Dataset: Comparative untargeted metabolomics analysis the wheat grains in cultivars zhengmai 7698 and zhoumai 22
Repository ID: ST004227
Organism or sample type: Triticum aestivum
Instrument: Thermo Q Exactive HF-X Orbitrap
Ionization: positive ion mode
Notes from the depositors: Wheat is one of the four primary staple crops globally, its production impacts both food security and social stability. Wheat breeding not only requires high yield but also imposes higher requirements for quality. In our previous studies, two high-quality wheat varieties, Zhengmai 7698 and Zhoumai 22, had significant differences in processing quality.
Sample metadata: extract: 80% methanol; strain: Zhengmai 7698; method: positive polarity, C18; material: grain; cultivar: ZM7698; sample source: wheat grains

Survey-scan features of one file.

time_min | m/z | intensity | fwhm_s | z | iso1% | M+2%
9.57 | 654.296 | 2.2e7 | 5 | 1 | 24 | -
9.57 | 1013.653 | 2.1e7 | 3 | 1 | 55 | -
9.57 | 602.273 | 1.5e7 | 5 | 1 | 27 | -
9.57 | 534.296 | 1.2e7 | 4 | 1 | 29 | -
9.57 | 1458.931 | 1.1e7 | 3 | 1 | 67 | 35
9.57 | 1081.641 | 7.8e6 | 4 | - | - | -
9.57 | 1299.884 | 6.6e6 | 4 | 1 | 94 | 92
9.57 | 437.205 | 5.9e6 | 5 | - | - | -
9.57 | 858.258 | 5.2e6 | 9 | - | - | -
9.57 | 419.313 | 5.0e6 | 6 | - | - | -
9.57 | 421.328 | 4.4e6 | 6 | - | - | -
9.57 | 658.427 | 4.4e6 | 5 | 2 | 83 | -
9.57 | 507.324 | 4.2e6 | 2 | - | - | -
9.58 | 515.313 | 2.2e7 | 3 | 2 | 52 | -
9.58 | 526.304 | 1.2e7 | 3 | 2 | 42 | -
9.58 | 518.822 | 5.2e6 | 3 | - | - | -
9.58 | 765.987 | 5.2e6 | 2 | 2 | 94 | -
9.58 | 716.266 | 5.1e6 | 11 | 1 | 42 | -
9.59 | 401.266 | 2.6e7 | 5 | 1 | 36 | -
9.59 | 557.501 | 7.8e6 | 4 | 1 | 40 | -
9.59 | 402.297 | 7.1e6 | 5 | - | - | -
9.59 | 737.952 | 6.7e6 | 5 | 2 | 80 | -
9.59 | 790.270 | 6.5e6 | 7 | - | - | -
9.59 | 1255.915 | 6.4e6 | 5 | 1 | 50 | -
9.59 | 387.286 | 4.7e6 | 6 | - | - | -
9.60 | 104.107 | 1.8e7 | 9 | - | - | -
9.60 | 478.329 | 1.7e7 | 6 | 1 | 39 | -
9.60 | 722.283 | 1.3e7 | 6 | 1 | 44 | -
9.60 | 522.903 | 1.1e7 | 4 | 2 | 68 | -
9.60 | 300.962 | 7.0e6 | 6 | - | - | -
9.60 | 256.007 | 6.5e6 | 4 | - | - | -
9.60 | 536.523 | 4.5e6 | 8 | - | - | -
9.60 | 576.280 | 4.3e6 | 3 | - | - | -
9.61 | 346.233 | 1.9e7 | 7 | - | - | -
9.61 | 254.248 | 7.9e6 | 6 | - | - | -
9.61 | 476.190 | 4.0e6 | 6 | - | - | -
9.62 | 530.493 | 1.6e7 | 4 | 2 | 78 | -
9.62 | 221.591 | 1.2e7 | 7 | - | - | -
9.62 | 294.220 | 7.4e6 | 7 | - | - | -
9.62 | 326.236 | 6.5e6 | 4 | - | - | -
9.62 | 256.516 | 6.0e6 | 6 | - | - | -
9.62 | 297.290 | 5.5e6 | 6 | - | - | -
9.62 | 481.329 | 4.3e6 | 8 | - | - | -
9.63 | 221.587 | 1.3e7 | 6 | - | - | -
9.63 | 402.865 | 2.1e7 | 4 | 2 | 61 | -
9.63 | 257.251 | 1.9e7 | 6 | - | - | -
9.63 | 288.289 | 9.3e6 | 7 | - | - | -
9.63 | 373.245 | 7.8e6 | 9 | - | - | -
9.63 | 257.360 | 6.4e6 | 6 | - | - | -
9.63 | 319.272 | 5.4e6 | 6 | - | - | -
9.63 | 347.236 | 5.1e6 | 6 | - | - | -
9.63 | 262.271 | 4.0e6 | 7 | - | - | -
9.64 | 275.237 | 1.3e7 | 4 | 2 | 43 | -
9.64 | 408.203 | 1.1e7 | 7 | - | - | -
9.64 | 279.234 | 1.1e7 | 6 | - | - | -
9.64 | 358.226 | 6.6e6 | 6 | - | - | -
9.64 | 356.264 | 6.2e6 | 7 | - | - | -
9.64 | 301.075 | 5.8e6 | 10 | - | - | -
9.64 | 256.008 | 5.4e6 | 3 | - | - | -
9.64 | 495.308 | 4.3e6 | 9 | - | - | -
9.64 | 850.727 | 4.1e6 | 3 | - | - | -
9.64 | 356.188 | 3.8e6 | 6 | - | - | -
9.64 | 440.375 | 3.5e6 | 3 | - | - | -
9.64 | 374.275 | 3.3e6 | 5 | - | - | -
9.65 | 341.219 | 1.6e7 | 7 | - | - | -
9.65 | 1196.874 | 4.2e6 | 7 | 1 | 85 | -
9.65 | 441.335 | 3.6e6 | 5 | - | - | -
9.65 | 588.315 | 3.4e6 | 4 | - | - | -
9.65 | 185.042 | 3.4e6 | 25 | - | - | -
9.66 | 427.303 | 1.3e7 | 6 | 1 | 26 | -
9.66 | 432.785 | 6.3e6 | 3 | - | - | -
9.66 | 376.318 | 6.0e6 | 7 | - | - | -
9.66 | 278.211 | 1.6e7 | 5 | - | - | -
9.66 | 608.522 | 1.6e7 | 5 | 1 | 36 | -
9.66 | 340.357 | 1.4e7 | 7 | - | - | -
9.66 | 323.196 | 1.3e7 | 4 | - | - | -
9.66 | 790.558 | 5.7e6 | 15 | 1 | 43 | -
9.66 | 617.915 | 5.2e6 | 8 | 2 | 109 | -
9.67 | 619.520 | 1.5e7 | 12 | 1 | 15 | -
9.67 | 279.231 | 9.7e6 | 9 | - | - | -
9.67 | 388.290 | 8.3e6 | 9 | - | - | -
9.67 | 1032.591 | 6.9e6 | 10 | - | - | -
9.67 | 227.115 | 5.6e6 | 25 | - | - | -
9.67 | 545.402 | 5.5e6 | 10 | - | - | -
9.67 | 256.048 | 5.2e6 | 5 | - | - | -
9.67 | 302.144 | 3.7e6 | 6 | - | - | -
9.68 | 413.266 | 7.1e6 | 10 | - | - | -
9.68 | 747.572 | 4.3e6 | 6 | - | - | -
9.69 | 362.339 | 9.8e6 | 6 | 1 | 24 | -
9.69 | 979.574 | 6.6e6 | 8 | - | - | -
9.69 | 782.501 | 6.1e6 | 5 | - | - | -
9.69 | 812.614 | 4.3e6 | 16 | - | - | -
9.69 | 589.428 | 4.3e6 | 10 | - | - | -
9.69 | 335.258 | 4.2e6 | 7 | - | - | -
9.69 | 1026.576 | 3.4e6 | 6 | - | - | -
9.70 | 107.066 | 2.5e7 | 5 | - | - | -
9.70 | 756.553 | 1.2e7 | 8 | 1 | 45 | -
9.70 | 501.376 | 7.9e6 | 11 | 1 | 33 | -
9.70 | 181.038 | 7.6e6 | 7 | - | - | -
9.70 | 782.653 | 6.8e6 | 8 | - | - | -
